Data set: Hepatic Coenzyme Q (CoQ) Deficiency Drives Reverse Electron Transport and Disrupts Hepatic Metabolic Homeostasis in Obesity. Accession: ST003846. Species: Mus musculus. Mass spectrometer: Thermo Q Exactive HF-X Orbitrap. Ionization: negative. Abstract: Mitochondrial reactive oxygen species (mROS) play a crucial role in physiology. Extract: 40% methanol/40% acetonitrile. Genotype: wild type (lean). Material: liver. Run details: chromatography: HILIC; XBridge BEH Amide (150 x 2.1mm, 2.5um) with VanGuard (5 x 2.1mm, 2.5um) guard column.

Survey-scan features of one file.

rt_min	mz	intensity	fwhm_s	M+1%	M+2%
0.89	172.958	5.9e5	67	-	-
1.01	94.981	7.6e5	70	-	-
1.01	232.764	2.2e5	62	-	-
1.07	134.866	3.6e6	69	-	-
1.07	132.868	3.3e6	70	-	-
1.07	136.863	1.2e6	67	-	-
1.07	116.929	8.5e5	28	-	-
1.07	194.906	3.4e5	55	-	-
1.07	498.930	2.7e5	4	-	-
1.09	865.506	9.3e5	5	54	14
1.09	465.305	9.3e5	4	27	-
1.09	473.283	8.5e5	4	29	-
1.09	723.522	4.3e5	6	50	-
1.09	459.294	4.2e5	5	34	-
1.09	489.278	3.7e5	5	29	-
1.09	156.912	2.5e5	69	-	-
1.11	675.523	6.6e5	6	43	-
1.11	699.522	4.6e5	6	46	-
1.11	239.060	4.0e5	9	7	10
1.11	165.041	3.9e5	5	-	-
1.11	649.506	3.8e5	6	41	-
1.11	349.039	3.0e5	4	-	-
1.11	817.505	2.8e5	5	-	-
1.11	819.521	2.8e5	5	42	-
1.11	421.227	2.8e5	4	-	-
1.11	673.507	2.2e5	5	44	-
1.11	725.539	2.2e5	6	52	10
1.14	413.291	1.8e6	5	25	-
1.14	415.307	1.3e6	4	25	-
1.14	265.148	9.0e5	6	-	-
1.14	461.291	7.7e5	5	28	-
1.14	325.185	7.4e5	5	-	-
1.14	651.521	7.1e5	8	42	-
1.14	311.169	7.0e5	4	-	-
1.14	677.539	4.6e5	8	45	-
1.14	223.799	3.8e5	10	-	-
1.14	437.291	3.6e5	4	26	-
1.14	221.801	3.3e5	10	-	-
1.14	339.200	2.9e5	5	-	-
1.16	434.266	6.8e5	5	24	-
1.16	374.245	6.1e5	5	-	-
1.18	321.044	1.2e6	4	-	-
1.18	230.997	8.3e5	4	-	-
1.18	432.222	3.8e5	4	26	-
1.20	327.233	7.8e6	5	23	2
1.20	283.264	7.8e6	5	20	2
1.20	321.220	7.5e6	5	16	-
1.20	329.249	1.3e6	5	23	-
1.20	305.249	5.9e5	4	21	-
1.20	309.280	3.7e5	4	-	-
1.20	307.265	3.1e5	4	-	-
1.22	279.233	1.7e7	4	19	-
1.22	281.249	1.4e7	5	20	-
1.22	864.579	3.2e6	6	51	16
1.22	303.233	2.7e6	5	20	-
1.22	302.221	1.0e6	4	-	-
1.22	838.564	4.7e5	5	49	-
1.22	890.595	3.7e5	6	55	-
1.22	747.519	2.4e5	10	32	8
1.22	267.233	2.2e5	4	-	-
1.22	269.249	2.2e5	5	-	-
1.24	255.233	1.7e7	5	17	1
1.24	253.218	3.1e6	6	16	-
1.24	277.218	1.7e6	5	17	-
1.24	840.580	1.6e6	6	43	-
1.24	788.526	1.2e6	7	49	-
1.24	760.495	3.8e5	6	50	-
1.24	814.563	3.5e5	6	54	-
1.24	736.494	3.1e5	7	56	-
1.26	762.510	4.2e6	7	47	-
1.26	227.202	6.7e5	6	13	-
1.26	868.611	2.6e5	7	45	-
1.28	816.578	3.5e6	6	45	-
1.28	738.509	1.2e6	6	48	-
1.28	764.527	9.2e5	7	51	-
1.28	766.542	9.0e5	5	50	9
1.28	790.541	4.8e5	6	49	11
1.28	714.509	4.6e5	5	43	-
1.28	237.186	4.0e5	4	-	-
1.28	740.527	3.1e5	6	51	29
1.28	145.077	2.3e5	9	9	-
1.30	199.171	1.6e6	5	14	-
1.30	146.908	9.7e5	16	-	-
1.30	148.907	4.0e5	17	-	-
1.30	297.244	3.8e5	5	-	-
1.30	295.228	2.8e5	5	-	-
1.32	178.881	3.4e6	15	-	-
1.32	180.879	1.5e6	15	-	-
1.32	578.347	4.7e5	5	32	-
1.32	180.877	2.8e5	15	-	-
1.32	580.363	2.6e5	4	-	-
1.34	316.042	3.9e5	6	13	34
1.34	498.290	3.5e5	5	26	-
1.34	512.269	3.2e5	6	-	-
1.36	217.003	1.4e7	17	7	1
1.36	134.865	2.5e6	4	-	-
1.36	174.993	8.2e5	15	-	-
1.36	299.006	6.0e5	17	-	-
1.36	374.993	5.4e5	11	11	-
1.36	201.026	3.5e5	15	6	13
1.36	172.958	3.2e5	31	-	-
1.36	119.017	3.0e5	34	-	-
1.36	116.929	3.0e5	14	-	-
1.36	220.996	2.9e5	17	11	-
1.38	89.025	5.7e5	24	-	-
1.47	155.874	4.0e6	18	-	-
1.47	157.872	3.0e6	18	-	-
1.47	159.870	5.4e5	18	-	-
1.49	179.919	1.8e6	22	3	45
1.49	514.284	6.8e5	8	27	4
1.49	135.929	3.4e5	22	-	-
1.53	134.866	4.3e6	26	-	-
1.53	132.868	3.9e6	28	-	-
1.53	136.863	1.2e6	26	-	-
1.61	156.912	3.9e5	29	-	-
1.61	112.923	2.3e5	29	-	-
1.64	201.822	2.5e5	13	-	-
1.73	223.799	3.2e5	23	-	-
1.75	186.104	1.5e6	22	11	1
1.75	94.981	8.4e5	33	-	-
1.77	283.264	6.0e5	10	17	1
1.82	255.233	1.6e6	8	16	1
1.82	227.202	1.1e6	5	14	-
1.84	554.347	3.9e6	4	28	-
1.84	816.579	2.2e6	6	49	27
1.84	762.511	1.7e6	5	45	-
1.84	582.378	1.2e6	4	30	-
1.84	864.580	1.0e6	6	54	18
1.84	578.347	9.3e5	4	-	-
1.84	452.279	8.5e5	4	-	-
1.84	840.580	8.3e5	6	45	-
1.84	293.176	6.7e5	5	18	-
1.84	498.290	6.2e5	4	-	-
1.84	412.117	6.2e5	4	22	33
1.84	857.522	5.3e5	4	49	29
1.84	844.611	4.9e5	9	47	14
1.84	834.531	4.6e5	5	58	-
1.84	788.527	4.2e5	5	51	-
1.84	480.310	4.0e5	5	-	-
1.84	842.596	3.7e5	6	52	-
1.84	229.181	3.6e5	5	14	-
1.84	806.501	3.4e5	4	42	-
1.84	157.124	3.4e5	6	10	-
1.84	199.171	3.0e5	5	11	-
1.84	810.532	2.3e5	8	-	-
1.86	885.553	2.1e6	5	51	16
1.86	766.542	7.3e5	6	45	10
1.86	512.269	6.6e5	6	26	-
1.86	738.510	5.1e5	5	43	-
1.86	764.528	4.4e5	5	44	-
1.86	790.542	3.0e5	5	49	8
1.86	883.538	2.8e5	6	-	-
1.86	714.510	2.6e5	5	44	9
1.88	514.285	3.4e6	10	26	3
1.88	134.047	2.9e5	5	-	-
1.88	242.176	2.5e5	5	-	-
1.91	223.799	5.6e5	6	-	-
1.91	221.801	4.3e5	8	-	-
1.91	267.748	2.9e5	9	-	-
1.91	225.796	2.7e5	8	-	-
1.93	134.866	4.5e6	8	-	-
1.93	398.101	3.9e5	9	18	29
1.93	121.030	3.9e5	8	7	-
1.93	180.957	3.5e5	52	4	41
1.93	619.289	3.2e5	4	29	-
1.93	115.077	2.3e5	6	-	-
1.95	156.912	5.1e5	21	-	-
1.95	147.947	3.7e5	34	-	-
1.95	171.103	2.6e5	9	9	-
1.97	241.083	3.6e5	5	-	-
1.99	178.815	4.9e6	11	-	-
1.99	176.818	2.8e6	11	-	-
1.99	180.813	2.5e6	11	-	-
1.99	202.860	8.4e5	8	-	-
1.99	200.862	5.6e5	8	-	-
1.99	182.811	4.1e5	11	-	-
1.99	204.858	2.6e5	8	-	-
2.01	222.765	3.2e6	7	-	-
2.01	224.763	2.4e6	7	-	-
2.01	80.917	1.3e6	7	-	-
2.01	220.767	1.3e6	7	-	-
2.01	78.919	1.1e6	7	-	-
2.01	226.761	5.5e5	7	-	-
2.01	169.850	4.4e5	7	-	-
2.01	167.852	3.2e5	7	-	-
2.01	131.072	2.5e5	8	-	-
2.03	172.098	2.5e5	8	8	-
2.03	111.020	2.2e5	6	-	-
2.13	94.981	8.8e5	34	-	-
2.13	116.929	7.3e5	28	-	-
2.13	172.958	6.0e5	25	-	-
2.13	299.006	3.9e5	40	-	-
2.13	222.027	3.8e5	6	7	8
2.13	247.843	3.5e5	27	5	36
2.13	112.923	2.6e5	20	-	-
2.13	269.890	2.2e5	23	-	-
2.15	245.845	3.4e5	27	-	-
2.15	232.764	2.7e5	9	-	-
2.15	227.068	2.5e5	5	-	-
2.24	495.260	2.5e5	5	27	-
